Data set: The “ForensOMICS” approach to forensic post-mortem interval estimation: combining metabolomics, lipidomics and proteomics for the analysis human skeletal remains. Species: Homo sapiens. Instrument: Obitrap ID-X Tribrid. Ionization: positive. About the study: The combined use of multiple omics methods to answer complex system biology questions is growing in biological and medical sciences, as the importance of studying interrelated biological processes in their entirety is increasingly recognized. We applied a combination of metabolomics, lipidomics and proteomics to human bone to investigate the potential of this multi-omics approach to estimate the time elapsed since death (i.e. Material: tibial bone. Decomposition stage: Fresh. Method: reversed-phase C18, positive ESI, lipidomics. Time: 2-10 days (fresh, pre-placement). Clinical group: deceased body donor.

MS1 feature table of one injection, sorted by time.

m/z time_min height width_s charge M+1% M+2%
1124.825 4.21 1.6e6 3 - - -
734.523 4.21 1.5e6 5 - - -
1168.852 4.21 1.5e6 2 - - -
901.627 4.21 1.5e6 2 2 74 -
821.571 4.21 1.5e6 3 - - -
776.578 4.21 1.2e6 11 1 34 -
844.086 4.21 1.2e6 3 - - -
572.433 4.21 1.2e6 3 - - -
865.597 4.21 1.2e6 2 2 85 -
566.500 4.21 1.2e6 6 1 33 -
496.423 4.21 1.1e6 3 1 23 -
1008.741 4.21 1.1e6 2 1 55 -
571.461 4.21 1.1e6 3 1 21 -
1052.768 4.21 1.1e6 2 - - -
772.616 4.21 1.0e6 3 - - -
540.449 4.21 1.0e6 2 1 30 -
527.436 4.21 9.5e5 3 - - -
466.412 4.21 9.0e5 2 - - -
880.616 4.21 8.7e5 2 - - -
887.611 4.21 8.4e5 2 - - -
665.421 4.21 8.3e5 3 1 27 -
452.396 4.21 7.9e5 3 - - -
923.639 4.21 7.9e5 3 - - -
510.438 4.21 7.9e5 2 - - -
945.653 4.21 7.8e5 3 1 62 -
774.565 4.21 7.5e5 10 - - -
965.718 4.21 7.4e5 3 - - -
753.975 4.21 7.4e5 3 - - -
731.962 4.21 7.0e5 3 - - -
584.474 4.21 6.8e5 3 - - -
921.692 4.21 6.7e5 3 - - -
909.626 4.21 6.6e5 3 - - -
643.910 4.21 6.3e5 3 - - -
716.517 4.21 5.9e5 2 - - -
717.523 4.21 5.9e5 3 2 57 -
779.051 4.21 5.8e5 3 - - -
1185.851 4.21 5.7e5 3 - - -
819.513 4.21 5.5e5 2 2 106 -
612.762 4.21 5.3e5 5 - - -
778.233 4.24 9.7e5 6 1 50 -
552.485 4.27 1.9e6 4 1 25 -
776.234 4.27 1.7e6 7 1 70 -
571.461 4.27 1.2e6 4 - - -
804.265 4.27 8.3e5 3 - - -
805.266 4.27 6.8e5 2 - - -
673.530 4.27 6.8e5 6 - - -
602.444 4.30 1.3e6 4 - - -
583.412 4.30 9.8e5 4 - - -
540.412 4.30 8.3e5 3 - - -
408.370 4.30 7.6e5 3 - - -
598.087 4.30 7.3e5 4 - - -
469.394 4.30 5.9e5 3 - - -
641.779 4.30 5.4e5 2 - - -
596.225 4.30 5.4e5 5 1 55 43
854.649 4.33 9.1e5 7 1 61 -
624.543 4.38 7.0e5 9 - - -
761.549 4.38 5.6e5 4 - - -
836.089 4.39 2.4e6 4 1 29 -
857.600 4.39 2.4e6 4 2 80 -
904.694 4.39 2.2e6 3 1 48 -
702.538 4.39 2.1e6 4 - - -
457.273 4.39 1.9e6 13 1 25 -
992.746 4.39 1.8e6 4 1 51 -
879.613 4.39 1.8e6 4 2 83 -
948.720 4.39 1.7e6 3 1 51 30
600.469 4.39 1.7e6 3 - - -
1124.825 4.39 1.7e6 3 1 55 -
1080.799 4.39 1.6e6 4 1 63 -
1036.773 4.39 1.6e6 3 1 71 23
712.510 4.39 1.5e6 6 1 15 -
800.061 4.39 1.5e6 7 2 61 -
644.496 4.39 1.5e6 4 - - -
876.662 4.39 1.5e6 5 1 39 -
746.564 4.39 1.5e6 4 - - -
822.074 4.39 1.4e6 3 2 57 -
1168.852 4.39 1.4e6 5 1 68 -
860.667 4.39 1.4e6 4 1 55 -
816.642 4.39 1.3e6 3 1 53 -
727.027 4.39 1.2e6 3 - - -
1008.741 4.39 1.2e6 3 - - -
920.689 4.39 1.2e6 3 - - -
901.627 4.39 1.2e6 4 2 91 -
688.522 4.39 1.1e6 6 1 33 -
790.590 4.39 1.1e6 5 - - -
964.715 4.39 1.1e6 3 - - -
749.040 4.39 1.1e6 3 - - -
832.637 4.39 1.0e6 3 - - -
1052.768 4.39 1.0e6 3 1 66 -
615.488 4.39 9.9e5 4 - - -
772.616 4.39 9.8e5 7 1 52 -
866.099 4.39 9.4e5 3 2 53 -
643.408 4.39 9.0e5 4 2 69 -
683.001 4.39 8.8e5 7 - - -
732.548 4.39 8.6e5 4 - - -
744.585 4.39 8.4e5 3 - - -
496.422 4.39 8.4e5 5 - - -
771.053 4.39 8.2e5 4 - - -
788.611 4.39 8.0e5 4 1 44 -
553.726 4.39 7.8e5 4 - - -
728.590 4.39 7.4e5 5 - - -
640.516 4.39 7.3e5 5 - - -
887.611 4.39 7.3e5 3 2 93 -
651.457 4.39 7.2e5 4 - - -
1096.794 4.39 7.0e5 4 1 84 -
945.653 4.39 6.8e5 3 2 96 -
510.437 4.39 6.8e5 3 - - -
638.975 4.39 6.6e5 4 - - -
684.564 4.39 6.5e5 3 - - -
607.765 4.39 6.4e5 3 - - -
597.753 4.39 6.0e5 5 - - -
1184.847 4.39 5.9e5 3 - - -
616.961 4.39 5.8e5 4 - - -
775.486 4.39 5.7e5 7 2 100 -
672.527 4.39 5.6e5 3 - - -
687.434 4.39 5.3e5 6 - - -
421.324 4.40 1.8e6 22 - - -
843.585 4.40 1.5e6 5 2 74 -
1140.820 4.40 1.1e6 3 1 58 -
622.106 4.40 1.1e6 9 - - -
422.386 4.40 9.6e5 3 - - -
636.782 4.40 9.2e5 5 - - -
670.562 4.40 8.6e5 4 1 51 -
452.396 4.40 7.9e5 5 1 35 -
612.429 4.40 7.9e5 4 - - -
628.501 4.40 7.1e5 3 - - -
702.502 4.40 6.3e5 4 - - -
525.045 4.40 5.5e5 4 - - -
641.779 4.40 5.4e5 3 - - -
643.535 4.40 5.3e5 8 - - -
508.458 4.41 9.2e5 6 1 24 -
651.791 4.42 5.4e5 4 - - -
1036.773 4.49 1.7e6 4 1 69 -
1168.852 4.49 1.6e6 4 1 54 24
902.129 4.49 1.2e6 5 - - -
642.532 4.49 1.2e6 7 - - -
1081.803 4.49 1.1e6 4 - - -
1052.769 4.49 1.1e6 9 - - -
949.724 4.49 1.1e6 4 - - -
1096.795 4.49 9.8e5 4 - - -
1140.821 4.49 7.9e5 8 - - -
636.448 4.49 7.3e5 9 - - -
703.541 4.49 6.9e5 4 - - -
628.501 4.49 6.2e5 10 - - -
921.692 4.49 6.0e5 9 - - -
833.641 4.49 5.4e5 8 - - -
1124.826 4.50 1.5e6 4 1 76 -
1184.847 4.50 9.6e5 4 1 55 -
607.765 4.50 7.5e5 8 - - -
965.718 4.50 6.4e5 8 - - -
836.590 4.53 1.4e6 5 - - -
666.532 4.53 1.1e6 8 - - -
568.736 4.53 8.8e5 8 - - -
627.437 4.53 8.5e5 3 - - -
923.640 4.53 7.3e5 9 - - -
674.505 4.53 6.9e5 15 - - -
744.586 4.53 6.8e5 8 1 64 -
605.479 4.53 6.6e5 9 - - -
968.169 4.53 6.0e5 6 - - -
837.092 4.53 5.8e5 8 - - -
651.457 4.53 7.4e5 6 - - -
673.501 4.56 1.4e6 19 - - -
865.598 4.56 7.9e5 9 - - -
731.461 4.56 7.6e5 4 - - -
492.407 4.56 6.7e5 8 - - -
946.155 4.56 6.4e5 3 - - -
697.582 4.56 6.3e5 17 1 29 -
557.446 4.56 6.1e5 2 - - -
1141.825 4.56 5.5e5 3 - - -
466.412 4.66 6.9e5 4 - - -
660.988 4.68 1.0e6 12 - - -
523.003 4.68 6.7e5 6 3 71 -
534.389 4.68 6.3e5 19 - - -
524.710 4.68 6.2e5 7 - - -
696.579 4.74 1.3e6 18 - - -
652.552 4.74 8.8e5 5 1 66 -
694.563 4.74 8.1e5 9 1 52 -
719.571 4.74 7.2e5 11 1 53 -
624.521 4.74 6.2e5 8 1 48 -
629.475 4.75 1.5e6 6 1 61 -
794.615 4.75 1.1e6 8 1 52 -
852.656 4.75 6.4e5 13 - - -
810.610 4.76 1.3e6 8 1 49 -
589.484 4.76 8.7e5 6 1 39 -
768.599 4.76 7.9e5 11 1 51 -
741.554 4.76 7.0e5 2 - - -
813.629 4.77 1.1e6 8 - - -
850.642 4.77 6.6e5 7 - - -
968.739 4.77 6.0e5 11 - - -
868.650 4.78 5.6e5 4 - - -
812.625 4.82 2.3e6 7 - - -
817.581 4.82 2.2e6 3 1 51 -
455.315 4.82 1.9e6 2 - - -
655.492 4.82 1.8e6 3 1 40 -
627.461 4.82 1.7e6 2 1 61 -
605.478 4.82 1.7e6 7 1 42 -
733.560 4.82 1.7e6 3 1 44 -
631.493 4.82 1.7e6 6 1 45 -
433.333 4.82 1.3e6 19 1 29 -
836.626 4.82 1.2e6 7 1 47 -
671.488 4.82 1.2e6 3 1 67 -
487.362 4.82 1.1e6 2 1 30 -
815.566 4.82 1.1e6 3 1 46 -
531.388 4.82 1.0e6 2 - - -
443.336 4.82 9.9e5 3 - - -
841.581 4.82 9.6e5 4 1 62 -
728.603 4.82 9.5e5 7 1 52 -
675.518 4.82 9.4e5 3 - - -
383.333 4.82 9.4e5 4 1 34 -
653.476 4.82 8.7e5 4 - - -
593.419 4.82 8.6e5 3 1 40 -
873.616 4.82 8.5e5 2 - - -
831.596 4.82 8.5e5 3 - - -
647.487 4.82 7.7e5 5 1 56 -
773.555 4.82 7.4e5 6 1 55 -
575.412 4.82 7.1e5 3 - - -
517.372 4.82 7.0e5 10 - - -
615.401 4.82 6.6e5 3 - - -
399.310 4.82 6.5e5 5 - - -
429.320 4.82 6.5e5 3 - - -
872.682 4.82 6.4e5 9 1 56 -
829.580 4.82 6.1e5 3 - - -
473.346 4.82 5.6e5 2 - - -
855.596 4.82 5.6e5 3 - - -
805.579 4.82 5.5e5 2 - - -
924.643 4.82 5.3e5 2 1 77 -
898.698 4.83 6.0e5 7 - - -
824.626 4.83 6.0e5 8 - - -
864.657 4.88 8.4e5 9 - - -
866.672 4.89 2.2e6 6 1 49 26
650.537 4.89 2.2e6 7 1 38 -
644.496 4.89 2.1e6 10 - - -
1096.795 4.89 2.1e6 2 1 56 -
840.655 4.89 2.1e6 11 1 50 -
654.568 4.89 1.9e6 6 - - -
1008.741 4.89 1.9e6 8 1 64 27
1140.820 4.89 1.7e6 4 1 67 -
964.715 4.89 1.6e6 5 1 67 38
1052.768 4.89 1.5e6 9 1 69 -
920.689 4.89 1.5e6 9 - - -
844.086 4.89 1.5e6 9 - - -
1184.847 4.89 1.4e6 5 1 83 -
772.616 4.89 1.4e6 10 - - -
957.701 4.89 1.3e6 2 - - -
858.604 4.89 1.3e6 9 2 53 -
861.671 4.89 1.1e6 8 - - -
865.598 4.89 1.1e6 10 1 67 -
619.440 4.89 1.1e6 5 - - -
800.572 4.89 1.1e6 2 1 61 -
487.362 4.89 1.0e6 3 - - -
959.717 4.89 1.0e6 2 - - -
756.636 4.89 1.0e6 5 1 48 -
796.630 4.89 9.6e5 11 1 61 -
678.568 4.89 9.6e5 5 1 28 -
980.776 4.89 9.4e5 7 1 81 -
663.464 4.89 8.9e5 3 - - -
877.664 4.89 8.7e5 4 - - -
782.615 4.89 8.5e5 3 - - -
887.611 4.89 8.4e5 9 - - -
694.563 4.89 8.3e5 9 - - -
926.728 4.89 8.2e5 4 - - -
878.640 4.89 8.1e5 8 - - -
946.154 4.89 7.9e5 8 2 79 -
509.700 4.89 7.8e5 10 - - -
797.499 4.89 7.6e5 8 - - -
983.717 4.89 7.6e5 3 - - -
594.948 4.89 7.1e5 9 - - -
557.446 4.89 6.8e5 9 - - -
996.770 4.89 6.6e5 11 - - -
640.538 4.89 6.5e5 8 - - -
810.647 4.89 6.4e5 5 1 65 -
954.760 4.89 6.4e5 7 - - -
826.642 4.89 6.4e5 13 - - -
910.734 4.89 6.2e5 4 - - -
1006.792 4.89 6.2e5 2 - - -
761.550 4.89 6.2e5 8 - - -
820.632 4.89 6.1e5 8 - - -
936.750 4.89 6.1e5 2 1 56 -
989.680 4.89 6.1e5 3 - - -
979.764 4.89 6.1e5 5 - - -
820.598 4.89 6.0e5 6 - - -
953.672 4.89 6.0e5 10 - - -
804.607 4.89 5.9e5 3 - - -
973.697 4.89 5.9e5 9 - - -
915.690 4.89 5.8e5 2 - - -
676.553 4.89 5.6e5 6 - - -
985.733 4.89 5.6e5 5 1 85 -
573.490 4.89 5.5e5 2 - - -
637.116 4.89 5.4e5 9 - - -
1022.788 4.89 5.4e5 3 - - -
784.630 4.89 5.4e5 4 - - -
906.702 4.89 5.3e5 10 - - -
902.630 4.91 6.5e5 6 - - -
921.691 4.92 7.1e5 10 - - -
945.654 4.92 5.6e5 14 - - -
463.380 4.92 5.4e5 9 - - -
923.639 4.93 8.6e5 9 2 112 -
880.616 4.93 8.3e5 8 - - -
540.448 4.93 7.0e5 9 - - -
665.421 4.93 7.0e5 11 2 89 -
800.061 4.94 1.9e6 11 - - -
478.391 4.94 1.9e6 9 1 40 15
508.437 4.94 1.8e6 6 1 30 45
902.128 4.94 1.6e6 9 1 18 -
727.027 4.94 1.2e6 11 - - -
568.402 4.94 1.1e6 11 - - -
476.308 4.94 1.0e6 8 - - -
378.359 4.94 1.0e6 6 - - -
466.411 4.94 1.0e6 4 - - -
524.376 4.94 1.0e6 11 - - -
496.422 4.94 9.1e5 8 1 28 -
584.474 4.94 8.8e5 6 1 31 -
422.386 4.94 8.6e5 6 - - -
731.460 4.94 8.0e5 6 2 63 -
408.370 4.94 7.8e5 8 - - -
597.752 4.94 7.2e5 9 - - -
612.762 4.94 7.0e5 7 3 65 -
753.473 4.94 7.0e5 9 2 122 -
622.441 4.94 6.8e5 10 - - -
569.071 4.94 6.7e5 7 - - -
646.972 4.94 6.3e5 9 - - -
837.092 4.94 6.3e5 6 - - -
717.523 4.94 6.2e5 7 - - -
554.395 4.94 5.8e5 6 - - -
364.343 4.94 5.6e5 9 - - -
567.363 4.94 5.4e5 9 - - -
643.909 4.94 5.3e5 6 - - -
866.099 4.99 9.6e5 9 - - -
793.066 5.08 9.5e5 4 - - -
537.678 5.08 7.9e5 2 - - -
612.428 5.08 7.3e5 4 - - -
364.343 5.08 6.0e5 4 - - -
948.720 5.10 2.5e6 3 1 56 -
1080.799 5.10 2.4e6 3 1 60 31
1124.825 5.10 2.2e6 3 1 79 -
1168.852 5.10 2.1e6 3 1 64 -
876.661 5.10 2.1e6 3 1 33 -
879.613 5.10 2.0e6 3 1 43 -
964.715 5.10 1.8e6 3 1 54 -
790.590 5.10 1.7e6 3 1 15 -
836.590 5.10 1.7e6 4 - - -
1008.741 5.10 1.7e6 3 1 52 20
920.688 5.10 1.6e6 3 1 50 -
901.627 5.10 1.5e6 4 2 102 -
1052.768 5.10 1.5e6 3 1 64 -
676.552 5.10 1.5e6 4 1 39 -
776.578 5.10 1.5e6 9 1 40 -
832.637 5.10 1.4e6 3 - - -
1184.847 5.10 1.4e6 3 - - -
865.597 5.10 1.3e6 3 2 95 -
834.615 5.10 1.3e6 3 - - -
788.611 5.10 1.2e6 3 - - -
1096.794 5.10 1.2e6 3 1 76 -
1140.820 5.10 1.1e6 3 1 98 -
923.640 5.10 1.1e6 3 - - -
861.671 5.10 9.4e5 3 - - -
651.457 5.10 9.4e5 4 - - -
510.438 5.10 8.8e5 3 - - -
815.079 5.10 8.5e5 4 - - -
628.501 5.10 8.4e5 3 - - -
952.745 5.10 7.9e5 4 - - -
672.528 5.10 7.1e5 4 - - -
656.533 5.10 6.6e5 3 - - -
936.751 5.10 6.2e5 3 - - -
954.760 5.10 5.9e5 6 1 64 -
554.464 5.10 5.7e5 11 - - -
600.521 5.10 5.3e5 4 - - -
878.283 5.22 7.6e5 5 - - -
879.284 5.22 6.9e5 6 1 73 40
851.252 5.23 1.3e6 6 - - -
853.251 5.23 6.1e5 5 1 48 -
626.537 5.25 2.2e6 10 1 34 -
1124.825 5.25 2.1e6 3 1 67 30
1168.850 5.25 1.8e6 3 1 71 26
816.642 5.25 1.5e6 3 - - -
1008.740 5.25 1.4e6 3 1 52 -
1140.820 5.25 1.4e6 2 1 54 -
850.252 5.25 1.3e6 6 - - -
772.616 5.25 1.3e6 3 - - -
1184.846 5.25 1.0e6 3 1 67 -
628.551 5.25 9.2e5 5 1 38 -
852.251 5.25 9.0e5 6 - - -
965.716 5.25 8.2e5 2 1 54 54
583.077 5.25 8.1e5 10 - - -
861.670 5.25 7.7e5 6 - - -
921.692 5.25 7.7e5 3 - - -
980.776 5.25 7.4e5 13 - - -
605.476 5.25 7.3e5 5 - - -
672.491 5.25 6.7e5 4 - - -
651.123 5.25 6.5e5 8 - - -
700.558 5.25 5.9e5 3 - - -
547.473 5.25 5.8e5 6 - - -
948.720 5.26 2.3e6 3 1 53 34
992.746 5.26 2.3e6 3 1 57 28
1036.773 5.26 2.2e6 3 1 59 27
814.578 5.26 2.2e6 2 - - -
1052.768 5.26 1.6e6 3 1 55 -
697.527 5.26 1.5e6 4 1 29 -
1096.794 5.26 1.3e6 3 1 59 -
832.637 5.26 1.2e6 6 - - -
866.100 5.26 1.1e6 3 2 57 -
